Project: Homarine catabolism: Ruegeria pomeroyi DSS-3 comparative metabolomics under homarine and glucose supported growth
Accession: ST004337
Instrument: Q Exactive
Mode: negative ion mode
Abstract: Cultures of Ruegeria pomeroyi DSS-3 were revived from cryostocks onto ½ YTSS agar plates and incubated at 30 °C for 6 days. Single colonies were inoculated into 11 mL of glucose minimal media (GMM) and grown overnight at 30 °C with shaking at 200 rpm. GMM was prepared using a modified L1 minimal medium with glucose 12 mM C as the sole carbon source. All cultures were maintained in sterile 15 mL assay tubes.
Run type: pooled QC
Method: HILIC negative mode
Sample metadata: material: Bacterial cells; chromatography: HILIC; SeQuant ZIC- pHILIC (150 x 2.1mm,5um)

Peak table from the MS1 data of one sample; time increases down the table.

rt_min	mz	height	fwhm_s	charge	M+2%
20.82	121.051	1.4e5	20	-	-
20.82	118.040	1.4e5	31	-	-
20.82	97.039	1.0e5	74	-	-
20.82	61.017	1.0e5	1	-	-
20.83	82.029	2.3e5	6	1	-
20.83	61.017	7.4e4	2	-	-
20.86	86.023	1.5e5	2	-	-
20.87	96.976	8.5e4	12	-	-
20.88	92.024	1.9e5	1	-	-
20.88	122.035	2.0e5	2	-	-
20.89	68.013	2.2e5	14	-	-
20.89	136.050	2.1e5	6	1	-
20.92	61.016	1.5e5	2	-	-
20.92	123.055	1.4e5	25	-	-
20.92	82.040	1.2e5	3	-	-
20.95	61.016	1.0e5	1	-	-
20.97	86.023	1.8e5	10	-	-
20.98	122.035	1.7e5	3	-	-
20.98	61.017	1.2e5	4	-	-
20.99	128.034	6.4e4	18	-	-
21.02	94.992	2.0e5	26	-	-
21.03	61.017	8.9e4	1	-	-
21.03	81.044	2.7e5	2	-	-
21.05	81.044	2.6e5	2	-	-
21.06	96.959	1.9e5	13	-	-
21.08	80.964	1.7e5	14	-	-
21.08	61.017	1.1e5	2	-	-
21.09	61.017	1.7e5	3	-	-
21.10	81.044	2.6e5	3	-	-
21.10	96.959	1.8e5	14	-	-
21.10	86.023	1.7e5	10	-	-
21.11	61.017	1.2e5	1	-	-
21.14	81.044	2.4e5	1	-	-
21.14	214.081	6.0e4	3	-	-
21.15	109.076	6.1e4	75	-	-
21.16	61.017	1.1e5	1	-	-
21.16	81.044	2.7e5	1	-	-
21.16	68.013	2.4e5	5	-	-
21.16	95.024	1.3e5	25	-	-
21.17	82.029	2.5e5	24	-	-
21.17	100.984	1.1e5	51	-	-
21.18	128.034	6.4e4	9	-	-
21.19	88.003	6.7e4	69	-	-
21.20	81.044	2.8e5	5	-	-
21.20	122.035	2.0e5	11	-	-
21.20	61.017	1.4e5	1	-	-
21.23	121.051	1.6e5	20	-	-
21.25	136.050	2.3e5	13	-	-
21.25	68.013	2.2e5	9	-	-
21.25	98.023	1.9e5	15	-	-
21.26	111.019	6.3e4	3	-	-
21.26	86.023	1.7e5	8	-	-
21.27	82.040	1.4e5	8	-	-
21.29	122.035	1.4e5	2	-	-
21.29	61.017	1.4e5	2	-	-
21.30	61.017	1.8e5	1	-	-
21.32	214.080	8.8e4	118	-	-
21.32	61.018	7.9e4	1	-	-
21.32	117.927	7.6e4	25	-	-
21.34	82.029	2.1e5	4	-	-
21.35	99.924	7.5e4	67	-	-
21.35	61.016	8.9e4	1	-	-
21.37	86.023	1.7e5	5	-	-
21.38	122.035	1.9e5	5	-	-
21.39	61.017	1.1e5	6	-	-
21.40	81.044	3.0e5	11	-	-
21.40	82.029	2.1e5	1	-	-
21.40	121.051	1.6e5	6	-	-
21.41	80.964	1.9e5	50	-	-
21.41	156.907	1.1e5	56	-	-
21.42	61.001	1.0e5	18	-	-
21.42	122.035	2.1e5	6	1	-
21.42	98.023	1.9e5	19	-	-
21.42	134.035	1.8e5	60	1	-
21.42	96.976	8.6e4	36	-	-
21.43	148.051	2.3e5	77	-	-
21.43	92.024	2.3e5	31	1	-
21.43	68.013	2.3e5	4	-	-
21.43	136.050	2.1e5	18	-	-
21.43	120.055	1.8e5	35	1	-
21.43	157.051	1.2e5	11	1	-
21.43	119.024	6.9e4	28	-	-
21.44	61.017	1.2e5	1	-	-
21.47	82.029	2.3e5	12	-	-
21.47	68.013	2.3e5	9	1	-
21.47	107.024	1.5e5	12	-	-
21.47	99.019	1.2e5	53	-	-
21.48	122.966	6.2e4	51	-	-
21.50	94.992	2.0e5	2	-	-
21.50	92.024	1.8e5	1	-	-
21.51	122.035	1.7e5	2	-	-
21.51	61.017	1.4e5	1	-	-
21.52	61.017	1.2e5	1	-	-
21.53	122.035	1.8e5	5	-	-
21.53	120.055	1.6e5	2	-	-
21.53	131.035	1.6e5	28	-	-
21.55	61.017	1.4e5	2	-	-
21.60	94.992	2.2e5	7	-	-
21.60	128.034	7.8e4	29	-	-
21.61	81.044	2.8e5	12	-	-
21.61	86.023	1.8e5	12	-	-
21.61	122.035	1.8e5	3	-	-
21.61	61.016	1.5e5	1	-	-
21.61	110.035	1.2e5	1	-	-
21.62	112.984	2.2e5	71	-	-
21.62	92.049	7.5e4	5	-	-
21.64	61.001	6.2e4	3	-	-
21.65	61.016	1.7e5	1	-	-
21.66	114.018	7.1e4	67	-	-
21.66	68.013	2.8e5	9	-	-
21.66	92.024	2.3e5	11	-	-
21.66	122.035	2.1e5	3	-	-
21.66	65.013	2.1e5	4	-	-
21.66	86.023	2.0e5	3	-	-
21.66	95.024	1.4e5	46	-	-
21.66	61.017	1.3e5	1	-	-
21.66	66.008	1.0e5	3	-	-
21.66	96.008	6.7e4	58	-	-
21.66	100.039	6.6e4	149	-	-
21.66	121.051	1.3e5	12	-	-
21.69	96.976	9.1e4	107	-	-
21.69	94.992	2.4e5	7	-	-
21.70	61.017	1.3e5	3	-	-
21.73	86.023	1.7e5	2	-	-
21.74	96.959	1.9e5	16	-	-
21.74	61.017	1.2e5	2	-	-
21.75	86.023	1.8e5	7	-	-
21.75	65.013	2.0e5	6	-	-
21.76	81.044	2.7e5	12	-	-
21.77	94.992	2.1e5	2	-	-
21.77	61.017	1.4e5	1	-	-
21.77	61.001	6.1e4	5	-	-
21.79	92.024	2.1e5	7	-	-
21.80	101.059	9.5e4	58	-	-
21.80	131.035	1.3e5	1	-	-
21.81	122.035	2.0e5	2	-	-
21.83	88.003	6.7e4	38	-	-
21.86	122.035	2.0e5	3	-	-
21.86	105.045	1.8e5	54	-	-
21.86	133.040	6.9e4	18	-	-
21.87	96.968	1.2e5	24	-	-
21.87	86.023	1.9e5	2	-	-
21.88	122.035	1.7e5	1	-	-
21.88	94.992	2.7e5	1	-	-
21.89	120.055	1.7e5	20	-	-
21.89	61.017	1.1e5	2	-	-
21.89	110.035	1.1e5	1	-	-
21.92	214.081	6.7e4	3	-	-
21.93	112.984	2.2e5	21	-	-
21.93	61.017	6.6e4	1	-	-
21.97	84.019	6.3e4	7	-	-
21.98	81.044	2.9e5	17	-	-
21.98	92.024	2.6e5	11	-	-
21.98	97.039	1.1e5	27	-	-
21.98	61.017	7.7e4	1	-	-
21.99	61.016	1.1e5	1	-	-
22.00	98.023	2.0e5	25	-	-
22.00	134.035	1.9e5	27	-	-
22.00	107.024	1.6e5	33	-	-
22.00	123.055	1.6e5	81	-	-
22.00	130.040	1.3e5	57	-	-
22.00	143.107	1.0e5	68	-	-
22.00	61.017	9.2e4	3	-	-
22.01	120.055	1.8e5	14	-	-
22.01	93.008	9.5e4	35	-	-
22.03	66.008	8.5e4	4	-	-
22.05	61.017	1.1e5	2	-	-
22.08	66.008	1.0e5	7	-	-
22.08	149.046	8.0e4	50	-	-
22.09	61.016	1.7e5	1	-	-
22.10	136.050	2.5e5	23	-	-
22.10	86.023	2.0e5	15	-	-
22.10	122.035	2.0e5	4	-	-
22.11	80.964	2.0e5	18	-	-
22.14	112.984	2.1e5	2	-	-
22.14	86.023	2.0e5	8	-	-
22.14	87.007	7.4e4	185	-	-
22.15	81.044	2.9e5	4	-	-
22.15	61.016	1.7e5	3	-	-
22.15	82.029	2.5e5	36	-	-
22.15	122.035	2.1e5	2	1	-
22.15	121.051	1.6e5	39	-	-
22.16	134.035	1.6e5	1	-	-
22.17	112.984	2.0e5	1	-	-
22.17	147.067	8.8e4	47	-	-
22.17	118.040	1.4e5	34	-	-
22.19	61.017	1.7e5	3	-	-
22.20	61.017	1.5e5	4	-	-
22.20	82.040	1.5e5	68	-	-
22.20	138.066	9.3e4	23	-	-
22.20	101.023	9.0e4	223	-	-
22.21	122.035	2.1e5	2	-	-
22.22	76.969	1.8e5	189	-	-
22.23	68.013	2.9e5	34	-	-
22.23	75.007	1.7e5	200	-	-
22.25	98.023	1.9e5	9	-	-
22.25	122.035	2.2e5	9	-	-
22.25	134.035	1.9e5	6	1	-
22.25	61.017	1.4e5	2	-	-
22.27	129.091	6.0e4	172	-	-
22.29	82.029	2.6e5	7	-	-
22.29	111.055	1.0e5	64	-	-
22.30	86.023	1.9e5	3	-	-
22.30	80.964	1.9e5	12	-	-
22.30	214.081	7.3e4	5	-	-
22.30	92.049	7.3e4	48	-	-
22.31	112.984	2.2e5	19	-	-
22.31	154.946	6.7e4	57	-	-
22.31	146.965	2.5e5	46	-	-
22.31	172.957	2.4e5	114	-	-
22.31	96.968	1.6e5	23	-	-
22.31	85.998	1.3e5	1	-	-
22.31	118.941	1.2e5	1	-	-
22.31	100.984	1.2e5	89	-	-
22.31	134.894	6.8e4	2	-	-
22.31	98.948	6.4e4	6	-	-
22.32	109.076	6.9e4	81	-	-
22.33	61.017	2.1e5	2	-	-
22.33	86.023	1.9e5	1	-	-
22.33	61.017	1.8e5	2	-	-
22.35	136.050	1.8e5	2	-	-
22.36	94.992	2.2e5	2	-	-
22.37	61.017	9.8e4	1	-	-
22.38	136.050	1.8e5	2	-	-
22.40	82.029	2.4e5	7	-	-
22.40	81.044	3.1e5	11	1	-
22.40	94.992	2.6e5	1	-	-
22.40	98.023	1.7e5	4	-	-
22.41	61.017	2.1e5	1	-	-
22.41	122.035	2.1e5	5	-	-
22.42	61.017	1.6e5	1	-	-
22.45	86.023	2.2e5	4	-	-
22.45	122.035	2.1e5	1	-	-
22.45	61.017	1.1e5	2	-	-
22.48	214.080	7.4e4	20	-	-
22.50	61.017	2.4e5	1	-	-
22.50	61.001	1.1e5	13	-	-
22.51	86.023	2.1e5	5	-	-
22.51	61.017	1.2e5	3	-	-
22.52	82.029	2.9e5	10	-	-
22.52	120.055	2.1e5	22	-	-
22.52	105.045	1.8e5	11	-	-
22.52	82.040	1.6e5	3	-	-
22.52	107.024	1.6e5	25	-	-
22.52	138.030	6.0e4	7	-	-
22.56	80.964	1.7e5	6	-	-
22.56	112.984	1.9e5	6	-	-
22.61	61.017	8.9e4	2	-	-
22.62	68.013	3.1e5	20	-	-
22.62	81.044	3.0e5	12	-	-
22.62	121.051	1.7e5	33	-	-
22.62	122.035	2.6e5	9	-	-
22.62	120.055	1.8e5	6	-	-
22.62	105.045	1.6e5	10	-	-
22.62	112.984	2.1e5	4	-	-
22.64	122.035	2.5e5	1	-	-
22.64	120.055	1.8e5	3	-	-
22.64	147.067	9.4e4	17	-	-
22.66	110.035	1.1e5	2	-	-
22.66	68.013	2.9e5	1	-	-
22.67	82.029	2.8e5	6	-	-
22.68	61.017	1.2e5	2	-	-
22.71	99.019	1.4e5	77	-	-
22.72	68.013	3.2e5	5	-	-
22.72	122.035	2.9e5	2	1	-
22.72	98.023	2.4e5	11	-	-
22.72	107.024	1.8e5	11	-	-
22.72	95.024	1.6e5	37	-	-
22.72	66.008	1.3e5	13	-	-
22.72	61.016	9.1e4	2	-	-
22.72	81.044	2.8e5	2	-	-
22.74	61.017	1.1e5	1	-	-
22.75	82.029	2.6e5	3	-	-
22.76	95.024	1.8e5	3	-	-
22.76	61.017	2.1e5	2	-	-
22.77	107.043	1.2e5	72	-	-
22.78	81.044	3.1e5	6	-	-
22.78	122.035	3.0e5	5	-	-
22.78	123.055	1.8e5	30	1	-
22.78	66.008	1.4e5	3	-	-
22.78	140.045	9.1e4	26	-	-
22.78	214.080	7.1e4	5	-	-
22.79	61.017	1.5e5	4	-	-
22.80	61.017	1.9e5	2	-	-
22.82	96.055	6.1e4	102	-	-
22.82	96.959	1.6e5	21	-	-
22.83	122.035	2.6e5	4	-	-
22.83	98.023	2.4e5	5	-	-
22.84	61.017	1.4e5	1	-	-
22.85	99.019	1.4e5	2	-	-
22.87	61.016	1.5e5	2	-	-
22.89	107.024	2.4e5	10	-	-
22.89	95.024	1.9e5	4	-	-
22.89	125.034	1.9e5	14	-	-
22.89	99.019	1.7e5	6	-	-
22.89	66.008	1.3e5	7	-	-
22.89	146.035	7.2e4	11	-	-
22.92	122.035	3.3e5	2	-	-
22.93	81.044	3.0e5	6	-	-
22.94	65.013	2.5e5	29	-	-
22.94	107.024	2.4e5	1	1	-
22.94	61.017	1.7e5	1	-	-
22.95	97.039	1.5e5	35	-	-
22.96	65.013	3.1e5	1	-	-
22.96	134.035	3.0e5	21	-	-
22.96	99.019	1.8e5	1	-	-
22.96	127.050	1.0e5	11	-	-
22.96	74.992	6.0e4	11	-	-
23.00	65.013	3.0e5	2	-	-
23.00	61.016	1.4e5	1	-	-
23.01	61.996	2.5e5	126	-	-
23.01	61.017	1.8e5	2	-	-
23.01	61.001	1.4e5	3	-	-
23.01	61.115	8.1e4	1	-	-
23.02	61.017	1.3e5	3	-	-
23.03	99.019	2.2e5	4	-	-
23.03	121.051	2.0e5	9	-	-
23.03	91.021	9.8e4	188	-	-
23.03	87.044	9.2e4	58	-	-
23.03	126.030	6.1e4	9	-	-
23.03	138.030	1.0e5	12	-	-
23.03	110.023	6.4e4	11	-	-
23.04	100.984	1.3e5	57	-	-
23.05	107.043	1.4e5	23	-	-
23.05	157.122	1.1e5	349	-	-
23.05	99.924	9.0e4	107	-	-
23.05	141.000	7.3e4	6	-	-
23.05	107.024	3.4e5	10	-	-
23.05	138.066	1.3e5	16	-	-
23.05	90.008	1.2e5	14	-	-
23.05	61.036	7.4e4	2	-	-
23.08	143.107	1.1e5	34	-	-
23.09	61.018	9.5e4	1	-	-
23.10	81.044	3.5e5	12	-	-
23.10	127.050	9.8e4	5	-	-
23.11	214.080	1.2e5	20	-	-
23.11	141.000	6.1e4	3	-	-
23.11	120.055	2.4e5	30	-	-
23.11	146.071	6.6e4	13	-	-
23.12	92.049	9.9e4	50	-	-
23.13	61.017	2.4e5	6	-	-
23.14	143.914	8.5e4	63	-	-
23.14	101.059	1.1e5	103	-	-
23.14	61.002	6.1e4	2	-	-
23.17	97.039	2.3e5	13	-	-
23.17	96.055	6.5e4	13	-	-
23.17	120.019	8.7e4	15	-	-
23.18	222.914	9.6e4	41	-	-
23.18	76.987	9.0e4	13	-	-
23.18	87.019	8.2e4	15	-	-
23.19	66.008	2.8e5	9	-	-
23.19	137.046	9.5e4	5	-	-
23.20	126.030	8.0e4	9	-	-
23.21	117.018	6.7e4	8	-	-
23.21	156.942	1.7e5	79	-	-
23.22	93.008	2.5e5	11	-	-
23.22	120.055	2.7e5	3	1	-
23.23	162.959	8.4e4	121	-	-
23.27	121.039	3.5e5	6	-	-
23.27	74.992	6.8e4	15	-	-
23.27	109.076	6.2e4	30	-	-
23.28	61.017	1.5e5	3	-	-
23.29	99.019	3.2e5	16	-	-
23.29	61.017	2.6e5	2	-	-
23.29	137.046	7.6e4	6	-	-
23.29	122.966	6.7e4	109	-	-
23.29	172.969	7.0e4	63	-	-
23.30	146.071	7.7e4	15	-	-
23.31	111.019	3.0e5	12	-	-
23.31	90.008	1.7e5	17	-	-
23.31	120.019	1.2e5	10	-	-
23.31	79.029	6.4e4	11	-	-
23.32	120.055	2.9e5	6	-	-
23.32	96.008	2.4e5	19	-	-
23.33	74.992	6.6e4	9	-	-
23.34	113.034	2.5e5	12	-	-
23.35	72.008	9.2e4	15	-	-
23.35	121.028	7.8e4	60	-	-
23.35	66.008	3.7e5	5	-	-
23.35	99.019	3.6e5	4	-	-
23.35	120.055	3.1e5	3	-	-
23.35	93.008	3.0e5	5	-	-
23.36	65.997	3.8e5	11	-	-
23.36	111.019	3.5e5	4	-	-
23.36	110.035	3.5e5	14	-	-
23.36	61.017	7.6e4	2	-	-
23.37	112.003	8.0e4	7	-	-
23.37	61.017	1.7e5	1	-	-
23.37	120.971	9.0e4	113	-	-
23.38	113.034	3.4e5	5	-	-
23.39	96.008	3.0e5	4	-	-
23.39	121.051	2.9e5	9	-	-
23.39	123.019	2.4e5	12	1	-
23.39	186.078	8.5e4	68	-	-
23.41	123.055	2.8e5	30	-	-
23.42	118.040	3.0e5	11	-	-
23.42	102.055	7.1e4	31	-	-
23.43	93.008	3.1e5	2	-	-
23.45	75.007	3.7e5	24	-	-
23.45	120.055	3.6e5	6	-	-
